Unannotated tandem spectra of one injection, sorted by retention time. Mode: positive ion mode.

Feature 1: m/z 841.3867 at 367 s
masses: [279.2107,719.3583,721.3356,760.3907,780.3835,781.3552,782.3477,838.4497,839.4025,841.3858]
heights: [106,94,104,95,115,222,81,90,264,1000]

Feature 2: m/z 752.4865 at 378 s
masses: [133.0859,227.2004,228.2041,229.2079,551.3040,748.5289,749.4496,749.5341,749.9550,752.4861]
heights: [28,64,60,22,29,20,23,19,27,1000]

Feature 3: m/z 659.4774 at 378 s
masses: [89.0594,133.0858,177.1122,227.2006,228.2038,641.4467,642.4515,659.4773]
heights: [55,58,23,1000,143,89,35,144]

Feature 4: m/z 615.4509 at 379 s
masses: [89.0598,133.0861,177.1126,227.2007,228.2041,597.4219,598.4257,615.4507]
heights: [48,46,24,1000,153,106,34,121]

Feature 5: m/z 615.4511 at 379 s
masses: [89.0598,133.0856,177.1123,227.2006,228.2041,597.4216,598.4247,615.4511]
heights: [45,57,25,1000,157,178,55,181]

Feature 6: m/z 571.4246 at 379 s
masses: [89.0599,133.0857,227.2007,228.2040,553.3948,554.3992,571.4233]
heights: [41,36,1000,145,135,41,78]

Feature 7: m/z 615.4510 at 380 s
masses: [89.0597,133.0858,177.1124,227.2007,228.2041,597.4213,598.4249,615.4509]
heights: [45,54,21,1000,147,158,57,189]

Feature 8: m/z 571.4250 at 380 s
masses: [89.0598,133.0857,227.2009,228.2041,553.3949,554.3975,571.4249]
heights: [32,42,1000,149,143,46,86]

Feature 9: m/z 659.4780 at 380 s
masses: [89.0596,133.0860,177.1125,227.2008,228.2043,641.4467,642.4525,659.4775]
heights: [48,50,23,1000,157,98,30,156]

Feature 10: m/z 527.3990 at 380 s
masses: [89.0598,133.0856,227.2006,228.2039,509.3690,510.3716,527.3983]
heights: [25,33,1000,155,140,44,49]

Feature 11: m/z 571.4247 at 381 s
masses: [89.0601,133.0858,177.1129,227.2008,228.2043,553.3953,554.3991,571.4251]
heights: [36,40,25,1000,147,194,57,119]

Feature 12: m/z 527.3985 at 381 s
masses: [89.0599,133.0860,227.2009,228.2042,509.3683,510.3719,527.3992]
heights: [32,31,1000,149,168,52,53]

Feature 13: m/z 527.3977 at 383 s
masses: [89.0600,133.0858,227.2006,228.2039,509.3690,510.3710,527.3982]
heights: [31,27,1000,164,145,46,45]

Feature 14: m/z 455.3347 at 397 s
masses: [115.0385,121.1043,147.0800,149.0969,177.1086,208.1245,315.1760,441.3166,453.3254,455.3327]
heights: [117,82,170,107,107,89,105,166,228,1000]

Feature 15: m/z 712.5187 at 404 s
masses: [89.0589,133.0879,177.1133,227.1996,307.2623,325.2727,326.2806,695.4866,709.4012,712.5206]
heights: [167,106,110,124,240,481,137,97,124,1000]

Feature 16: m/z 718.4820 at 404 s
masses: [133.0847,175.1457,221.1402,227.2029,283.2446,641.3844,643.3644,715.9482,716.9651,718.4789]
heights: [177,84,80,130,138,95,159,70,111,1000]

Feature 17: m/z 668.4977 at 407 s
masses: [133.0867,199.1319,307.2635,308.2632,325.2733,427.2813,547.3406,607.3453,665.3903,668.4988]
heights: [295,161,509,159,692,154,181,409,346,1000]

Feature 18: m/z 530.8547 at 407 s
masses: [89.0575,133.0863,177.1123,231.2047,255.2319,256.2336,522.3371,528.8829,529.3356,530.8521]
heights: [92,144,112,65,1000,200,92,62,189,72]

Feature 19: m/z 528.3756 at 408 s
masses: [89.0589,133.0844,177.1104,255.2315,256.2372,327.2013,509.4041,510.4075,525.3450,526.4355]
heights: [148,170,77,1000,212,52,98,65,66,69]

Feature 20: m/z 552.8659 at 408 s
masses: [89.0587,133.0829,227.2001,228.2000,231.2097,253.2137,255.2323,256.2319,551.3239,552.8694]
heights: [183,73,306,69,88,111,1000,129,142,105]

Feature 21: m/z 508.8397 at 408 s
masses: [89.0596,133.0850,177.1087,211.2060,253.2134,255.2327,256.2365,500.3235,507.2913,508.8385]
heights: [138,151,46,50,45,1000,196,50,111,72]

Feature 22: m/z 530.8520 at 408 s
masses: [89.0598,95.0866,133.0858,177.1127,255.2317,256.2383,257.2414,522.3318,529.3324,530.8544]
heights: [176,62,190,83,1000,239,43,58,82,63]

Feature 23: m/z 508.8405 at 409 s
masses: [89.0600,133.0867,177.1083,211.2043,255.2318,256.2342,293.2025,500.3266,500.8228,507.2984]
heights: [110,106,50,29,1000,185,35,37,33,61]

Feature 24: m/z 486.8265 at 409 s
masses: [89.0596,95.0858,133.0848,177.1099,210.1154,211.2050,255.2329,256.2343,485.3087,486.8288]
heights: [83,36,101,64,44,64,1000,125,87,45]

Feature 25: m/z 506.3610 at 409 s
masses: [89.0602,90.0622,133.0869,177.1151,188.1046,211.2086,221.1363,255.2321,256.2350,500.3337]
heights: [112,29,90,55,33,42,31,1000,163,39]

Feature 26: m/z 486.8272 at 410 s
masses: [89.0609,109.0970,133.0860,177.1164,211.2050,255.2319,256.2350,257.2369,377.2348,485.3171]
heights: [88,30,90,36,68,1000,175,35,32,36]

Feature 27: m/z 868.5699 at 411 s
masses: [89.0598,133.0879,255.2309,256.2349,257.2377,639.3568,640.3637,864.6178,865.6198,868.5701]
heights: [12,15,81,70,21,26,14,50,52,1000]

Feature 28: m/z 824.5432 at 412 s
masses: [255.2304,256.2348,257.2382,595.3326,820.5940,821.5947,824.5439]
heights: [73,88,34,33,47,16,1000]

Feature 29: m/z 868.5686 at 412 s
masses: [255.2324,256.2350,257.2381,639.3574,864.6226,865.6215,866.6189,868.5694]
heights: [88,49,30,27,51,34,15,1000]

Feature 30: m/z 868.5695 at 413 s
masses: [89.0588,133.0844,255.2308,256.2354,257.2389,639.3554,864.6214,865.6203,868.5699]
heights: [19,20,89,62,20,20,58,26,1000]

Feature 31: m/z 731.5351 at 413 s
masses: [89.0599,133.0855,177.1130,255.2321,256.2357,713.5051,714.5098,731.5352]
heights: [64,58,27,1000,185,70,29,202]

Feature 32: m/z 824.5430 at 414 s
masses: [133.0844,255.2328,256.2366,257.2364,595.3317,820.5933,821.5876,824.5437]
heights: [13,85,69,19,35,58,30,1000]

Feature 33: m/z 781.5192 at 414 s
masses: [779.5140,781.5200]
heights: [1000,102]

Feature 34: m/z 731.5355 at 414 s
masses: [89.0599,133.0857,177.1109,255.2320,256.2355,713.5049,714.5074,731.5352]
heights: [56,64,21,1000,177,102,34,278]

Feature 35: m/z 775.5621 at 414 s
masses: [89.0598,133.0859,177.1120,255.2320,256.2351,757.5303,758.5333,775.5610]
heights: [42,75,25,1000,159,54,21,186]

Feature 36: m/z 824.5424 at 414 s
masses: [133.0856,255.2323,256.2351,257.2367,595.3292,820.5917,821.5909,824.5433]
heights: [20,82,80,24,18,57,44,1000]

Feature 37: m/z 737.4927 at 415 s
masses: [735.4872,737.4935]
heights: [1000,110]

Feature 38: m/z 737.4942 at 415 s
masses: [735.4873,737.4932]
heights: [1000,112]

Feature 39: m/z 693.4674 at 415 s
masses: [691.4610,693.4679]
heights: [1000,104]

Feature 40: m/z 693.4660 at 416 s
masses: [691.4612,693.4666]
heights: [1000,100]

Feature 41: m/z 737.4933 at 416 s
masses: [735.4874,737.4944]
heights: [1000,100]

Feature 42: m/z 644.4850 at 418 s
masses: [89.0599,133.0857,255.2321,256.2353,257.2384,625.4519,626.4574,642.4791,644.4845]
heights: [39,42,1000,196,21,113,40,372,32]

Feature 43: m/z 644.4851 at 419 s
masses: [89.0599,133.0860,255.2321,256.2356,625.4532,626.4559,642.4788,644.4836]
heights: [42,49,1000,185,127,51,453,37]

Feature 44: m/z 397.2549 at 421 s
masses: [90.0562,111.1177,121.0639,125.0854,163.1425,205.1957,221.8552,229.2200,379.3226,397.2574]
heights: [53,51,90,62,55,50,64,66,85,1000]

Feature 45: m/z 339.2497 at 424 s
masses: [145.1043,186.2243,203.0968,262.1836,287.7205,303.2954,305.1378,305.2630,319.2216,339.2458]
heights: [70,63,59,68,49,51,61,49,102,1000]

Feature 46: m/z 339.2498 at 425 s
masses: [83.0857,137.1225,201.1623,220.1388,231.1110,235.1704,298.1806,309.2266,318.2148,339.2530]
heights: [52,54,44,60,66,64,66,54,56,1000]

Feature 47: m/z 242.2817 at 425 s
masses: [103.0151,181.0357,215.8731,233.9394,242.2840]
heights: [13,19,9,7,1000]

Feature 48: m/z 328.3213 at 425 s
masses: [104.1068,123.1138,211.2129,237.2354,256.0186,286.3119,312.3263,317.1970,319.1867,328.3166]
heights: [739,65,89,91,71,73,121,136,67,1000]

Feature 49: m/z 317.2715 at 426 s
masses: [97.1007,238.1753,253.0837,255.2321,255.2644,256.2379,262.1871,268.3092,285.1509,298.3068]
heights: [79,91,115,1000,106,501,97,94,100,289]

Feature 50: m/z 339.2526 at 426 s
masses: [111.0816,119.0870,137.1331,148.9407,171.1371,213.0792,309.2090,337.2049,337.7030,339.2528]
heights: [59,93,103,97,87,56,84,125,75,1000]

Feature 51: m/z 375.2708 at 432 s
masses: [151.0807,169.0171,179.0620,187.1095,215.1031,227.2028,228.1343,228.1862,272.7308,310.0514]
heights: [71,71,112,118,91,1000,78,108,112,98]

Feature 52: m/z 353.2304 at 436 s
masses: [77.0057,119.0849,125.1342,131.0924,149.1348,219.1727,291.1169,331.3000,349.2193,353.2295]
heights: [63,55,67,59,67,47,49,400,47,1000]

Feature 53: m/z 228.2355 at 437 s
masses: [84.0764,98.1020,112.0858,145.9543,210.2015,211.2163,228.2324]
heights: [42,39,59,48,40,72,1000]

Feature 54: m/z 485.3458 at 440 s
masses: [132.0843,177.1051,195.1337,231.1703,284.2548,295.1880,383.1454,412.3332,483.3834,485.3486]
heights: [84,84,91,146,91,110,136,104,97,1000]

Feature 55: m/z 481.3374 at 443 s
masses: [85.1026,87.0444,89.0608,133.0861,175.0935,177.1126,269.2500,283.2617,284.2660,479.3340]
heights: [52,34,281,164,36,136,60,1000,192,231]

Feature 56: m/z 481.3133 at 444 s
masses: [80.0568,87.0434,89.0612,133.0853,177.1129,239.2362,283.2617,284.2633,479.3260,481.3063]
heights: [40,39,76,199,97,33,1000,188,115,789]

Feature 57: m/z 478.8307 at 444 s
masses: [89.0610,133.0866,165.0939,177.1100,239.2334,283.2627,284.2665,470.3354]
heights: [87,87,46,74,63,1000,159,21]

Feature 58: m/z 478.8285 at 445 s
masses: [89.0590,102.0676,133.0857,166.0897,177.1116,210.1156,239.2433,283.2627,284.2648,285.2724]
heights: [91,43,107,33,64,30,48,1000,190,39]

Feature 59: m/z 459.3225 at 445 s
masses: [81.0712,89.0591,133.0854,177.1099,221.1335,283.2618,284.2671,415.2610,457.3040,457.3497]
heights: [66,169,351,157,58,1000,304,50,64,204]

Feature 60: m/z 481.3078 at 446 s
masses: [89.0597,133.0854,155.1008,177.1111,221.1399,283.2634,284.2635,471.3211,479.3264,481.3060]
heights: [147,120,29,70,27,860,159,32,49,1000]

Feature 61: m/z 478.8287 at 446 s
masses: [83.0849,87.0440,89.0594,102.0692,133.0857,155.0999,205.1208,239.2337,283.2635,284.2689]
heights: [30,30,103,48,93,31,28,95,1000,190]

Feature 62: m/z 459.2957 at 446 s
masses: [83.0877,89.0609,133.0845,177.1135,221.1399,239.2364,283.2633,284.2664,457.3560,459.2919]
heights: [80,154,318,133,92,62,1000,232,160,833]

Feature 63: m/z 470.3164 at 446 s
masses: [89.0616,133.0859,144.0771,188.1035,232.1317,239.2324,265.1657,283.2618,284.2657,470.3184]
heights: [73,134,65,62,46,40,52,1000,103,266]

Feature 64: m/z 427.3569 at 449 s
masses: [97.1048,153.1245,165.0892,177.0923,210.1203,247.1849,283.2627,301.2288,307.2614,427.3524]
heights: [174,125,452,148,141,174,187,197,193,1000]

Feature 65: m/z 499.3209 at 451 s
masses: [110.1008,185.1324,185.1912,249.2011,255.2212,261.2559,271.7086,283.2611,437.3347,499.3279]
heights: [123,100,127,88,100,137,91,127,93,1000]

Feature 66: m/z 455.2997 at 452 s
masses: [98.9828,147.1189,199.1104,199.1530,215.1868,216.1826,313.2745,337.2994,453.3230,455.3029]
heights: [89,199,127,127,92,92,108,98,117,1000]

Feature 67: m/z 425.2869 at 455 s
masses: [91.0583,163.1128,165.0831,224.1757,245.2279,265.2555,283.2738,302.2063,366.3259,425.2853]
heights: [64,77,64,68,56,62,105,62,66,1000]

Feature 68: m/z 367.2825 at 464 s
masses: [129.0703,147.1109,149.1376,151.1113,176.9840,217.1266,295.3517,365.1870,365.2954,367.2803]
heights: [30,40,54,29,29,55,34,31,74,1000]

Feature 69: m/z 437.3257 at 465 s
masses: [85.8873,98.9846,133.1005,227.2055,268.1788,311.2890,356.7411,377.2581,435.3115,437.3253]
heights: [34,247,19,29,21,23,22,19,26,1000]

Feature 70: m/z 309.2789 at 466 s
masses: [84.0888,85.0650,93.0701,135.1202,147.1191,179.9804,270.3232,278.8847,291.1969,309.2809]
heights: [52,58,31,31,45,25,38,48,38,1000]

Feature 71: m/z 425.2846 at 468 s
masses: [119.0840,131.0840,202.2226,287.2403,343.8132,379.3128,409.2798,422.3627,423.2800,425.2849]
heights: [72,67,65,62,72,62,60,60,65,1000]

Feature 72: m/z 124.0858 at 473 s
masses: [122.4957,124.0862]
heights: [64,1000]

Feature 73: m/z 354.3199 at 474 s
masses: [75.0264,97.0485,113.0830,133.0653,221.1247,295.2843,313.2914,331.3051,333.3049,354.3174]
heights: [212,84,139,84,84,148,217,1000,99,380]

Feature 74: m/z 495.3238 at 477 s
masses: [89.0592,133.0856,171.1371,177.1127,221.1377,232.1274,311.2943,312.2974,484.3330,495.3241]
heights: [148,182,47,83,40,36,1000,241,35,927]

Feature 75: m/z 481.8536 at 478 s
masses: [89.0568,110.1060,118.9435,133.0871,239.1489,267.2632,311.2960,312.2978,355.3311,463.3941]
heights: [174,73,71,132,98,139,1000,409,75,344]

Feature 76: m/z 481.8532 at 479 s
masses: [89.0607,133.0882,177.1123,207.0162,239.1429,267.2604,311.2931,312.2977,398.2805,463.3980]
heights: [249,110,92,67,84,84,1000,200,77,401]

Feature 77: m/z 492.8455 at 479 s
masses: [81.0705,89.0598,133.0830,155.0146,171.1368,177.1124,267.2684,311.2951,312.2990,343.2478]
heights: [49,61,81,47,49,69,95,1000,124,36]

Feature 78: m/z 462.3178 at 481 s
masses: [111.1167,133.0894,139.1502,166.0990,177.1175,281.2493,311.2961,312.2955,445.3817,446.3437]
heights: [95,183,78,88,153,76,1000,149,69,69]

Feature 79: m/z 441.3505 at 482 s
masses: [85.1010,87.0461,122.9516,191.1689,227.1977,311.2930,351.2104,423.3233,425.3232,441.3517]
heights: [67,84,70,57,67,110,53,61,51,1000]

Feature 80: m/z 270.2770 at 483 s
masses: [83.0870,85.1041,95.0878,102.0938,253.1771,267.7548,268.3016,270.2789]
heights: [54,100,69,80,74,71,69,1000]

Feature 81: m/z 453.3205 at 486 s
masses: [109.0288,311.2988,317.1379,405.3552,418.2344,430.2183,434.3965,437.2963,451.2423,453.3237]
heights: [61,110,42,29,42,46,48,40,42,1000]

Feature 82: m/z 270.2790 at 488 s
masses: [97.1005,255.2566]
heights: [1000,1000]

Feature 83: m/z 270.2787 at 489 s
masses: [84.0818,86.0571,252.2695,270.2765]
heights: [63,38,50,1000]

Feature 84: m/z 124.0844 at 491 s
masses: [83.0608,124.0871]
heights: [55,1000]

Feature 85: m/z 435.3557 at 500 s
masses: [98.9848,164.9852,180.9863,214.0235,215.9888,311.2940,312.2972,417.3642,433.3034,435.3533]
heights: [1000,57,53,47,46,210,62,49,75,53]

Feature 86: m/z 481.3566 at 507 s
masses: [124.0869,185.1654,227.1955,229.1889,254.9300,261.1841,312.3008,313.2830,448.6777,481.3532]
heights: [92,118,84,84,81,81,78,109,109,1000]

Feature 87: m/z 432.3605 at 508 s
masses: [98.9837,164.0860,165.0931,189.0903,191.1062,192.1133,194.9949,395.3790,415.3555,432.3571]
heights: [1000,179,288,179,798,112,144,126,112,872]

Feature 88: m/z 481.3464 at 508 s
masses: [87.0445,119.0856,181.0874,192.1187,243.2383,254.0516,313.2677,354.2944,421.2806,479.3269]
heights: [846,692,897,846,718,718,1000,974,692,923]

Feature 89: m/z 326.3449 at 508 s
masses: [205.0652,207.2099,231.1218,253.2493,270.3143,284.2542,284.2928,285.3042,324.3261,326.3414]
heights: [70,62,73,65,62,65,987,143,109,1000]

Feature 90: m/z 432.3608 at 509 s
masses: [98.9840,109.1021,116.9949,164.0872,166.0930,189.0825,191.1056,325.3144,414.3347,432.3564]
heights: [715,104,94,203,123,131,1000,89,96,679]

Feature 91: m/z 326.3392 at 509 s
masses: [83.0878,84.0799,139.1525,146.1090,186.1001,282.2705,284.2943,285.1754,324.3321,326.3411]
heights: [65,57,75,59,83,75,1000,55,49,583]

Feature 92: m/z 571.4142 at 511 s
masses: [81.0299,115.1134,117.0919,133.1058,157.0977,557.4390,568.4307,569.4140,569.4291,571.4198]
heights: [233,356,264,141,144,150,187,304,334,1000]

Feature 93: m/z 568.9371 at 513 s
masses: [86.0593,101.0985,115.1133,117.0903,133.0994,173.1544,233.1753,282.2839,310.3108,476.3574]
heights: [297,302,552,474,302,1000,354,323,745,312]

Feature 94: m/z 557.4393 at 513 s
masses: [86.0608,99.1191,115.1119,117.0931,133.0853,175.1306,554.3857,554.4175,555.3879,557.4382]
heights: [16,18,21,46,26,19,16,29,552,1000]

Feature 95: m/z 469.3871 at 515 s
masses: [85.1050,188.1505,245.1957,318.2012,466.4971,467.2343,467.3366,467.5049,467.5361,469.3850]
heights: [13,10,11,13,17,13,168,14,15,1000]

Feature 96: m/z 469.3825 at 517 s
masses: [87.0458,121.1035,126.0203,155.0132,270.2247,466.4952,466.5350,467.3359,467.5310,469.3858]
heights: [20,27,51,40,20,20,27,152,22,1000]

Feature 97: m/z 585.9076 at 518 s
masses: [87.0423,89.0593,177.1141,199.1276,227.2008,228.2060,582.4170,582.9062,583.4211,585.9105]
heights: [70,77,74,104,1000,104,113,136,132,170]

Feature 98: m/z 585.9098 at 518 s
masses: [109.1027,117.0908,175.1294,227.2003,228.2021,309.2775,582.4097,582.8846,583.4113,585.9180]
heights: [59,63,57,1000,121,61,61,81,68,137]

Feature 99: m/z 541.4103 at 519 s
masses: [139.8580,159.0775,205.1952,227.2026,267.2603,283.2851,523.4011,538.5322,539.3931,541.4093]
heights: [35,37,37,83,37,36,38,141,121,1000]

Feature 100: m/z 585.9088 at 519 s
masses: [183.1766,199.1335,199.1725,227.2010,228.2054,255.2276,309.2832,583.4368,584.4033,585.9088]
heights: [87,140,113,1000,163,104,73,120,72,265]

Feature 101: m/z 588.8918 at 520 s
masses: [199.1303,227.2001,228.2089,309.2791,310.3111,311.2959,585.9114,586.4076,586.9169,588.8917]
heights: [133,1000,214,148,114,218,224,169,182,800]

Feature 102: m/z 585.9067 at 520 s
masses: [109.1008,227.2008,228.2022,255.2307,310.2935,558.0193,577.9098,583.4255,583.9280,585.9131]
heights: [57,1000,133,94,56,63,53,78,107,369]

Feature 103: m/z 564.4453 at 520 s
masses: [165.0921,227.1998,228.2049,282.2819,284.2733,310.3071,311.2950,312.2999,561.3253,564.4438]
heights: [90,550,120,62,54,68,1000,195,93,254]

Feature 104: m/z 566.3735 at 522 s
masses: [199.1681,227.2012,255.2280,277.1858,310.3127,311.2933,312.2969,563.8947,564.4493,566.3726]
heights: [154,529,64,88,93,496,106,86,194,1000]

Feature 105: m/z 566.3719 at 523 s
masses: [199.1711,227.2012,249.1836,295.1847,311.2943,312.2974,563.8945,564.3958,564.4423,566.3702]
heights: [72,429,118,121,303,89,107,169,129,1000]

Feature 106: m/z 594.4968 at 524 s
masses: [173.1551,199.1690,200.1731,227.2011,310.3096,339.3264,340.3280,577.4677,592.4766,594.4931]
heights: [131,734,99,778,215,1000,278,125,457,255]

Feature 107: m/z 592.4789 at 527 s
masses: [171.1373,172.1412,199.1690,200.1716,227.2008,228.2058,255.2322,256.2350,310.3102,592.4814]
heights: [686,80,877,128,1000,117,644,77,155,539]

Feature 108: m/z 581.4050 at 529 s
masses: [87.0420,99.0824,111.1162,165.0896,166.0958,177.1019,191.1052,545.4957,560.4743,579.4714]
heights: [87,60,94,1000,173,76,59,90,86,60]

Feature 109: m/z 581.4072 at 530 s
masses: [81.0298,165.0915,166.0959,179.1046,251.1688,272.2394,429.3815,545.4618,561.4807,579.8867]
heights: [107,1000,194,83,83,78,147,97,112,109]

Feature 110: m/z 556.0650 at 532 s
masses: [117.0909,124.0879,133.0979,183.1063,215.1434,553.4083,554.4150]
heights: [53,22,36,21,25,1000,259]

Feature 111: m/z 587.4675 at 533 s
masses: [117.0563,158.0453,175.1315,255.2372,331.9558,558.0190,567.5109,584.5164,585.4434,587.4692]
heights: [154,74,78,82,82,89,80,89,474,1000]

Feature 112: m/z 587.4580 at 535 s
masses: [83.0895,165.0913,169.0475,311.2950,334.2421,350.7106,415.7479,558.0191,585.4378,587.4625]
heights: [75,90,75,112,134,80,83,78,229,1000]

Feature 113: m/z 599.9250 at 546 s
masses: [87.0463,177.1214,227.2010,228.2092,255.2320,359.2902,597.4462,597.5065,597.9451,599.9310]
heights: [201,125,769,125,883,132,664,140,193,1000]

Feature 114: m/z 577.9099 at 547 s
masses: [95.0865,117.0921,175.1323,227.1982,233.1736,255.2363,282.2790,563.4694,575.4082,577.9091]
heights: [411,776,726,1000,516,292,333,730,475,753]

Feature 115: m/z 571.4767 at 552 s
masses: [101.0899,117.0876,175.1351,193.0962,225.1640,227.1995,536.5095,554.5358,569.3133,569.4496]
heights: [249,303,967,200,211,330,314,211,222,1000]

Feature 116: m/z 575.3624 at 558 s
masses: [199.1720,209.0550,227.2000,228.2049,255.2303,283.2635,475.3510,476.3625,572.4689,573.3636]
heights: [57,59,1000,110,65,128,94,38,43,38]

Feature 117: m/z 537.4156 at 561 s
masses: [101.0707,225.0665,228.2024,250.2444,277.9886,282.2773,299.3067,354.2986,534.5590,537.4146]
heights: [51,40,30,35,26,131,41,32,41,1000]

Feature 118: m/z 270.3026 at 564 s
masses: [251.1578,253.0509]
heights: [1000,564]

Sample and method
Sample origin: Homo sapiens
MS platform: maXis impact HD
Extract: 90% ethanol-water
Method: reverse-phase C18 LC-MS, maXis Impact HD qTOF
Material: stool (fecal swab)
Data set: American Gut Phase 1 - Metabolomics
